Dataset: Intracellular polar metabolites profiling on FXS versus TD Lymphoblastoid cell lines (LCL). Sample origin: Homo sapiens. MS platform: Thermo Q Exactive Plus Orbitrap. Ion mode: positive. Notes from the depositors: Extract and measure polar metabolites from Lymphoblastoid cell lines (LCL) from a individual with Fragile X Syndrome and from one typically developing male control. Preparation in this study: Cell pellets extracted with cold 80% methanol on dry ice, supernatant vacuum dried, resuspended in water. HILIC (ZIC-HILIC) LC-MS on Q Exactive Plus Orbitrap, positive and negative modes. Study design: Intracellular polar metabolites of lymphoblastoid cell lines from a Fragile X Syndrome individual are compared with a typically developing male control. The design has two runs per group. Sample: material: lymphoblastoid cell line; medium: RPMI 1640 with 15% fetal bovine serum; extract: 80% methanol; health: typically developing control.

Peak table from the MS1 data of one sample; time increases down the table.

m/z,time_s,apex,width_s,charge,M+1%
381.079,470,9.5e4,17,-,-
176.029,470,8.8e4,11,-,-
170.033,470,8.5e4,16,-,-
113.071,470,6.7e4,81,-,-
193.095,470,4.3e4,19,-,-
154.059,472,2.8e5,16,-,-
297.069,472,8.7e4,13,-,-
168.123,472,6.8e4,23,-,-
436.342,472,6.3e4,17,-,-
202.108,472,6.1e4,17,-,-
201.164,472,6.0e4,34,-,-
204.226,472,5.6e4,24,-,-
94.046,472,5.3e4,40,-,-
170.118,472,5.3e4,26,-,-
166.046,472,4.5e4,19,-,-
93.070,472,4.4e4,81,-,-
103.095,472,4.4e4,24,-,-
950.708,473,1.7e5,7,-,-
950.485,473,1.3e5,9,-,-
164.092,473,9.7e4,16,-,-
154.048,473,9.3e4,6,-,-
144.927,473,8.8e4,19,-,-
361.087,473,8.3e4,14,-,-
87.079,473,8.1e4,9,-,-
72.056,473,6.5e4,10,-,-
139.050,473,5.9e4,26,-,-
170.129,473,5.6e4,17,-,-
224.128,473,5.5e4,11,-,-
343.164,475,3.5e5,16,1,14
136.048,475,2.6e5,11,-,-
389.179,475,2.3e5,10,-,-
336.087,475,2.0e5,11,-,-
221.018,475,1.4e5,10,-,-
124.999,475,8.5e4,11,-,-
469.197,475,8.4e4,11,-,-
115.051,475,7.0e4,13,-,-
252.144,475,6.9e4,30,-,-
131.342,475,6.7e4,10,-,-
132.817,475,6.6e4,11,-,-
400.244,475,5.9e4,33,-,-
